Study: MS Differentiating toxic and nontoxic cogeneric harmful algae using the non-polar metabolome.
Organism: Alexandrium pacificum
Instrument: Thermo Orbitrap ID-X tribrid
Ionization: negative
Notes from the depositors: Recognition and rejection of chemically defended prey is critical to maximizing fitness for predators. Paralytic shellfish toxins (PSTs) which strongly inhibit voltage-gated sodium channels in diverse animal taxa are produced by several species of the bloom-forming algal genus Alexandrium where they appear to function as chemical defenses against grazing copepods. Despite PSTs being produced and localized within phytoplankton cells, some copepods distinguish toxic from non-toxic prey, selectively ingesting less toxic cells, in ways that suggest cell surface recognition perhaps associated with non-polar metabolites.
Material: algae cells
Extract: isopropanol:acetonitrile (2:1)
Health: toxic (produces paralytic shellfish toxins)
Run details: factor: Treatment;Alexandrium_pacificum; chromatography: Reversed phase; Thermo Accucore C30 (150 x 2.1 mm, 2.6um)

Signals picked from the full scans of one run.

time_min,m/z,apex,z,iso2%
4.24,702.503,2.3e5,-,-
4.24,425.400,1.4e5,-,-
4.24,828.621,1.2e5,-,-
4.24,846.611,1.1e5,-,-
4.24,601.468,1.1e5,-,-
4.25,945.577,3.8e5,1,19
4.25,657.473,1.8e5,-,-
4.25,649.468,1.4e5,-,-
4.25,1293.950,1.4e5,1,-
4.25,248.961,1.2e5,-,-
4.26,697.460,6.8e5,1,-
4.26,550.530,5.4e5,1,-
4.26,631.458,2.6e5,-,-
4.26,465.432,1.6e5,-,-
4.26,815.641,1.5e5,-,-
4.26,1321.943,1.3e5,-,-
4.26,1189.902,1.2e5,-,-
4.27,821.467,5.6e5,1,17
4.27,593.551,5.2e5,1,-
4.27,674.468,4.0e5,-,-
4.27,787.514,4.0e5,-,-
4.27,495.443,2.4e5,-,-
4.27,633.582,2.3e5,1,-
4.27,911.520,2.2e5,1,-
4.27,661.460,1.8e5,1,34
4.27,1057.576,1.7e5,-,-
4.27,819.484,1.7e5,-,-
4.27,724.480,1.6e5,-,-
4.27,820.487,1.6e5,-,-
4.27,159.975,1.5e5,-,-
4.27,933.517,1.2e5,-,-
4.27,536.478,1.2e5,-,-
4.27,789.511,1.1e5,-,-
4.27,1000.537,1.1e5,-,-
4.28,760.513,7.1e5,1,12
4.28,563.540,5.2e5,1,-
4.28,949.620,2.5e5,-,-
4.28,950.624,2.5e5,-,-
4.28,693.542,2.5e5,-,-
4.28,1058.579,2.0e5,-,-
4.28,627.484,1.3e5,-,-
4.28,1252.946,1.2e5,-,-
4.29,1397.974,2.4e5,1,45
4.29,777.589,2.3e5,1,-
4.29,383.353,1.9e5,-,-
4.29,756.480,1.2e5,-,-
4.29,717.540,1.2e5,1,-
4.29,807.546,1.5e5,-,-
4.30,1333.001,4.2e5,1,42
4.30,1423.053,3.1e5,1,38
4.30,760.522,2.9e5,-,-
4.30,588.499,1.7e5,-,-
4.30,806.543,1.7e5,-,-
4.30,927.636,1.7e5,1,-
4.30,715.511,1.6e5,-,-
4.30,677.499,1.5e5,-,-
4.30,227.181,1.3e5,-,-
4.30,694.546,1.2e5,-,-
4.31,830.592,2.6e5,1,-
4.31,1364.008,1.9e5,1,-
4.31,1624.162,1.3e5,-,-
4.31,1480.075,1.3e5,1,-
4.31,1321.068,1.3e5,1,-
4.31,231.932,1.2e5,-,-
4.32,770.434,2.2e5,1,-
4.32,1272.017,1.9e5,1,-
4.33,170.833,3.6e5,-,-
4.33,714.508,3.4e5,-,-
4.33,197.808,3.1e5,-,-
4.33,195.811,2.4e5,-,-
4.33,1261.020,1.9e5,1,-
4.33,823.558,1.8e5,-,-
4.33,951.636,1.7e5,1,-
4.34,806.484,2.0e5,1,-
4.34,199.805,1.3e5,-,-
4.34,521.470,1.2e5,-,-
4.34,761.594,1.2e5,-,-
4.35,713.492,4.6e5,1,28
4.35,530.431,3.8e5,-,-
4.35,702.531,3.0e5,1,-
4.35,600.499,2.2e5,-,-
4.35,481.463,2.1e5,1,-
4.35,549.490,1.6e5,1,-
4.35,1419.997,1.2e5,1,-
4.36,588.499,5.9e5,-,-
4.36,168.836,5.1e5,-,-
4.36,172.830,3.7e5,-,-
4.36,651.531,2.5e5,-,-
4.36,1241.933,2.5e5,1,44
4.36,483.454,1.8e5,-,-
4.36,509.459,1.7e5,1,-
4.36,174.829,1.7e5,-,-
4.36,824.561,1.7e5,-,-
4.36,273.187,1.6e5,-,-
4.36,172.832,1.6e5,-,-
4.36,999.535,1.4e5,-,-
4.36,1239.918,1.2e5,-,-
4.37,611.452,5.1e5,1,-
4.37,749.473,3.6e5,1,-
4.37,255.233,2.8e5,-,-
